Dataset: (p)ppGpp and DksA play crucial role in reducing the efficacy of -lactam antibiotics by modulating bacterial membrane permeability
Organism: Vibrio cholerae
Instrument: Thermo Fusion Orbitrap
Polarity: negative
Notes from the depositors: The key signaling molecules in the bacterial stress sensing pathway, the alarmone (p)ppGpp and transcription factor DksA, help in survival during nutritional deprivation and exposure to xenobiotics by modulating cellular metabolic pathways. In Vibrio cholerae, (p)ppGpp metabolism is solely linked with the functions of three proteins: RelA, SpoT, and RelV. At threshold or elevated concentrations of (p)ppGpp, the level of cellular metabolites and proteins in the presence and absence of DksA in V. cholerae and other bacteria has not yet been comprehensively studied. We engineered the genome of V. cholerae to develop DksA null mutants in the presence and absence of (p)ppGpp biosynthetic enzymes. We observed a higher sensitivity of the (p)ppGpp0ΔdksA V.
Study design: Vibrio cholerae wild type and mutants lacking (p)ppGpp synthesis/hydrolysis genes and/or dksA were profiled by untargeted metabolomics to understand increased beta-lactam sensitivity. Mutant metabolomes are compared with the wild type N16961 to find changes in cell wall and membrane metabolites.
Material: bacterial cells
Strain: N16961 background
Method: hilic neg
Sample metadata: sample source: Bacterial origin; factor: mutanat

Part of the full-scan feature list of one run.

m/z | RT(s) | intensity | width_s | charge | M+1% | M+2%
134.8659 | 3 | 5.2e4 | 19 | - | - | -
305.0822 | 7 | 1.9e4 | 7 | - | - | -
199.8050 | 7 | 7.0e3 | 11 | - | - | -
362.7836 | 7 | 5.1e3 | 46 | - | - | -
213.0558 | 10 | 1.4e4 | 9 | - | - | -
220.8533 | 14 | 1.2e4 | 30 | - | - | -
161.8423 | 14 | 8.2e3 | 35 | - | - | -
187.8610 | 14 | 5.6e3 | 39 | - | - | -
222.8503 | 16 | 7.6e3 | 46 | - | - | -
184.8865 | 16 | 6.8e3 | 30 | - | - | -
166.8365 | 16 | 5.1e3 | 43 | - | - | -
360.8254 | 16 | 4.9e3 | 9 | - | - | -
232.9755 | 17 | 4.1e4 | 46 | - | - | -
218.9598 | 17 | 8.5e3 | 35 | - | - | -
158.8466 | 19 | 1.5e4 | 39 | - | - | -
125.9000 | 19 | 5.6e3 | 35 | - | - | -
199.1339 | 19 | 5.5e3 | 46 | - | - | -
160.8436 | 21 | 1.3e4 | 39 | - | - | -
532.6961 | 21 | 5.0e3 | 23 | - | - | -
328.7491 | 23 | 5.0e3 | 44 | - | - | -
348.7991 | 24 | 5.7e3 | 44 | - | - | -
968.1416 | 24 | 5.3e3 | 37 | - | - | -
442.7005 | 24 | 5.2e3 | 16 | - | - | -
334.7835 | 24 | 4.8e3 | 44 | - | - | -
250.9817 | 26 | 5.6e3 | 44 | - | - | -
169.8770 | 28 | 6.9e3 | 25 | - | - | -
182.9300 | 28 | 5.1e3 | 28 | - | - | -
163.8394 | 30 | 7.8e3 | 30 | - | - | -
212.9209 | 31 | 6.3e3 | 37 | - | - | -
458.7634 | 31 | 6.0e3 | 41 | - | - | -
498.6619 | 31 | 5.8e3 | 11 | - | - | -
448.7346 | 31 | 5.8e3 | 25 | - | - | -
534.6934 | 33 | 6.0e3 | 44 | - | - | -
370.9913 | 33 | 5.5e3 | 21 | - | - | -
294.9242 | 35 | 6.2e3 | 44 | - | - | -
760.3206 | 37 | 5.8e3 | 34 | - | - | -
374.2451 | 39 | 2.2e4 | 19 | - | - | -
434.2663 | 39 | 2.0e4 | 19 | 1 | 32 | -
473.2183 | 39 | 1.5e4 | 16 | - | - | -
210.9627 | 39 | 5.6e3 | 34 | - | - | -
334.7888 | 39 | 5.5e3 | 18 | - | - | -
650.5220 | 39 | 5.3e3 | 25 | - | - | -
442.7005 | 39 | 4.8e3 | 18 | - | - | -
169.8769 | 40 | 7.3e3 | 9 | - | - | -
118.0409 | 40 | 5.5e3 | 34 | - | - | -
188.9717 | 40 | 4.9e3 | 12 | - | - | -
433.6489 | 40 | 4.8e3 | 14 | - | - | -
460.5990 | 40 | 4.8e3 | 30 | - | - | -
354.7521 | 42 | 4.7e3 | 30 | - | - | -
562.4843 | 44 | 6.5e3 | 18 | - | - | -
746.3444 | 44 | 5.9e3 | 27 | - | - | -
344.9312 | 44 | 5.6e3 | 55 | - | - | -
509.5785 | 44 | 5.5e3 | 28 | - | - | -
125.0355 | 44 | 4.7e3 | 25 | - | - | -
490.5914 | 46 | 5.5e3 | 30 | - | - | -
285.2712 | 46 | 4.9e3 | 16 | - | - | -
143.9155 | 47 | 1.3e4 | 12 | - | - | -
213.8798 | 49 | 1.1e4 | 11 | - | - | -
194.9058 | 49 | 9.0e3 | 9 | - | - | -
100.9334 | 49 | 8.4e3 | 7 | - | - | -
169.8771 | 49 | 7.8e3 | 11 | - | - | -
154.0369 | 49 | 6.8e3 | 11 | - | - | -
294.8354 | 49 | 5.4e3 | 18 | - | - | -
416.8475 | 49 | 5.2e3 | 32 | - | - | -
224.9784 | 49 | 5.1e3 | 7 | - | - | -
114.9339 | 51 | 1.0e4 | 11 | - | - | -
255.8222 | 53 | 5.7e4 | 11 | - | - | -
257.8193 | 53 | 4.7e4 | 16 | - | - | -
421.2267 | 53 | 2.0e4 | 7 | - | - | -
259.8164 | 53 | 1.8e4 | 12 | - | - | -
323.1071 | 53 | 1.3e4 | 7 | - | - | -
489.2776 | 53 | 1.1e4 | 7 | - | - | -
560.9978 | 53 | 9.2e3 | 9 | - | - | -
337.2059 | 54 | 5.6e4 | 7 | - | - | -
266.1479 | 54 | 5.4e4 | 9 | - | - | -
605.3555 | 54 | 5.0e4 | 5 | - | - | -
415.1298 | 54 | 4.1e4 | 11 | - | - | -
349.1091 | 54 | 3.7e4 | 9 | - | - | -
341.0777 | 54 | 2.9e4 | 9 | - | - | -
153.8685 | 54 | 2.9e4 | 11 | - | - | -
659.4667 | 54 | 2.7e4 | 7 | 1 | 46 | -
381.2319 | 54 | 2.6e4 | 9 | - | - | -
367.2311 | 54 | 2.5e4 | 9 | - | - | -
685.4816 | 54 | 2.4e4 | 7 | 1 | 39 | -
717.3636 | 54 | 2.0e4 | 7 | - | - | -
381.2468 | 54 | 1.7e4 | 7 | - | - | -
339.1234 | 54 | 1.5e4 | 7 | - | - | -
657.4502 | 54 | 1.2e4 | 7 | - | - | -
383.1429 | 54 | 1.1e4 | 7 | - | - | -
337.1846 | 56 | 6.0e4 | 9 | 1 | 20 | -
651.3762 | 56 | 5.9e4 | 7 | 1 | 33 | -
199.8050 | 56 | 5.5e4 | 7 | - | - | -
323.1690 | 56 | 5.4e4 | 9 | - | - | -
679.4075 | 56 | 4.8e4 | 7 | - | - | -
441.2528 | 56 | 4.3e4 | 9 | - | - | -
637.3616 | 56 | 3.0e4 | 7 | - | - | -
407.1875 | 56 | 2.2e4 | 7 | - | - | -
155.8655 | 56 | 2.1e4 | 12 | - | - | -
703.3479 | 56 | 2.0e4 | 7 | - | - | -
283.1374 | 56 | 1.9e4 | 7 | - | - | -
689.3321 | 56 | 1.8e4 | 7 | - | - | -
183.0116 | 56 | 1.7e4 | 7 | - | - | -
421.2031 | 56 | 1.6e4 | 7 | - | - | -
393.1721 | 56 | 1.5e4 | 7 | - | - | -
341.1799 | 56 | 1.1e4 | 11 | - | - | -
507.1231 | 56 | 9.4e3 | 7 | - | - | -
284.1741 | 56 | 8.4e3 | 9 | - | - | -
351.2004 | 56 | 8.4e3 | 7 | - | - | -
404.2193 | 56 | 8.2e3 | 7 | - | - | -
751.1702 | 56 | 8.1e3 | 9 | - | - | -
309.1535 | 58 | 4.7e4 | 7 | - | - | -
118.9924 | 58 | 4.1e4 | 7 | - | - | -
395.1301 | 58 | 4.0e4 | 9 | - | - | -
385.1014 | 58 | 3.9e4 | 9 | - | - | -
136.8915 | 58 | 3.2e4 | 12 | - | - | -
748.1742 | 58 | 2.7e4 | 9 | 1 | 51 | -
295.1376 | 58 | 2.6e4 | 7 | - | - | -
371.0858 | 58 | 1.8e4 | 9 | - | - | -
387.0984 | 58 | 1.6e4 | 9 | - | - | -
135.8946 | 58 | 1.4e4 | 12 | - | - | -
381.1145 | 58 | 1.4e4 | 11 | - | - | -
473.0497 | 58 | 1.3e4 | 9 | - | - | -
325.1127 | 58 | 1.2e4 | 7 | - | - | -
327.1641 | 58 | 1.1e4 | 9 | - | - | -
285.1344 | 58 | 9.7e3 | 7 | - | - | -
176.8748 | 60 | 2.9e4 | 7 | - | - | -
127.0035 | 60 | 1.3e4 | 25 | - | - | -
353.2099 | 63 | 5.8e4 | 5 | - | - | -
267.2332 | 63 | 3.6e4 | 7 | - | - | -
279.2331 | 63 | 3.5e4 | 9 | - | - | -
426.2167 | 63 | 3.4e4 | 7 | - | - | -
329.1471 | 63 | 2.9e4 | 7 | - | - | -
210.9625 | 63 | 1.7e4 | 7 | - | - | -
367.1892 | 65 | 4.6e4 | 5 | - | - | -
283.2282 | 65 | 3.5e4 | 7 | - | - | -
277.1663 | 65 | 3.5e4 | 7 | - | - | -
358.2136 | 65 | 3.2e4 | 7 | - | - | -
323.1631 | 65 | 3.2e4 | 5 | - | - | -
339.1398 | 65 | 2.7e4 | 11 | - | - | -
309.2050 | 65 | 2.6e4 | 7 | - | - | -
467.2440 | 65 | 2.2e4 | 21 | 1 | 50 | -
241.1448 | 65 | 2.1e4 | 9 | - | - | -
387.2749 | 65 | 1.3e4 | 12 | - | - | -
207.1390 | 65 | 1.1e4 | 21 | - | - | -
388.2247 | 65 | 1.0e4 | 9 | - | - | -
195.1391 | 67 | 4.8e4 | 7 | - | - | -
221.1548 | 67 | 4.5e4 | 12 | - | - | -
185.1547 | 67 | 4.5e4 | 9 | - | - | -
515.2650 | 67 | 2.7e4 | 7 | - | - | -
171.0121 | 67 | 2.3e4 | 7 | - | - | -
299.2018 | 67 | 2.0e4 | 9 | - | - | -
229.1811 | 67 | 8.3e3 | 12 | - | - | -
395.2442 | 69 | 5.9e4 | 7 | - | - | -
158.0610 | 69 | 5.8e4 | 9 | - | - | -
529.2446 | 69 | 3.6e4 | 7 | - | - | -
329.1526 | 69 | 3.5e4 | 12 | - | - | -
239.1655 | 69 | 2.9e4 | 5 | - | - | -
313.2387 | 69 | 2.3e4 | 14 | - | - | -
565.2205 | 69 | 2.1e4 | 7 | - | - | -
82.9540 | 69 | 2.1e4 | 9 | - | - | -
255.1967 | 69 | 2.1e4 | 7 | - | - | -
227.1654 | 69 | 1.9e4 | 7 | - | - | -
311.2230 | 69 | 1.9e4 | 7 | - | - | -
287.2229 | 69 | 1.7e4 | 16 | - | - | -
277.1448 | 69 | 1.2e4 | 14 | - | - | -
169.1233 | 70 | 5.3e4 | 7 | - | - | -
547.2550 | 70 | 3.9e4 | 5 | - | - | -
126.0171 | 70 | 3.7e4 | 14 | - | - | -
149.0094 | 70 | 3.1e4 | 9 | - | - | -
110.9578 | 70 | 2.7e4 | 9 | - | - | -
225.1497 | 70 | 2.6e4 | 11 | - | - | -
169.0869 | 70 | 1.9e4 | 11 | - | - | -
543.2238 | 70 | 1.5e4 | 7 | - | - | -
177.0920 | 70 | 1.3e4 | 34 | - | - | -
257.2122 | 70 | 1.2e4 | 12 | - | - | -
283.1916 | 70 | 1.0e4 | 9 | - | - | -
198.0408 | 70 | 8.5e3 | 11 | - | - | -
267.1141 | 72 | 4.6e4 | 7 | - | - | -
209.1547 | 72 | 3.9e4 | 7 | - | - | -
137.9178 | 72 | 3.5e4 | 9 | - | - | -
155.0713 | 72 | 2.4e4 | 11 | - | - | -
99.0450 | 72 | 1.1e4 | 16 | - | - | -
138.0559 | 72 | 1.1e4 | 7 | - | - | -
164.0716 | 72 | 7.6e3 | 25 | - | - | -
119.9468 | 74 | 4.9e4 | 9 | - | - | -
153.0192 | 74 | 4.0e4 | 7 | - | - | -
257.8192 | 74 | 3.9e4 | 9 | - | - | -
135.8947 | 74 | 2.8e4 | 7 | - | - | -
369.2203 | 74 | 2.6e4 | 7 | - | - | -
285.2073 | 74 | 2.3e4 | 11 | - | - | -
317.1607 | 74 | 2.3e4 | 9 | - | - | -
146.0246 | 74 | 2.2e4 | 7 | - | - | -
113.0606 | 74 | 2.2e4 | 11 | - | - | -
145.9496 | 74 | 2.1e4 | 11 | - | - | -
285.7834 | 74 | 2.1e4 | 12 | - | - | -
234.0772 | 74 | 1.9e4 | 7 | - | - | -
121.9439 | 74 | 1.8e4 | 9 | - | - | -
357.7188 | 74 | 1.7e4 | 11 | - | - | -
141.0920 | 74 | 1.4e4 | 11 | - | - | -
201.1132 | 74 | 1.2e4 | 7 | - | - | -
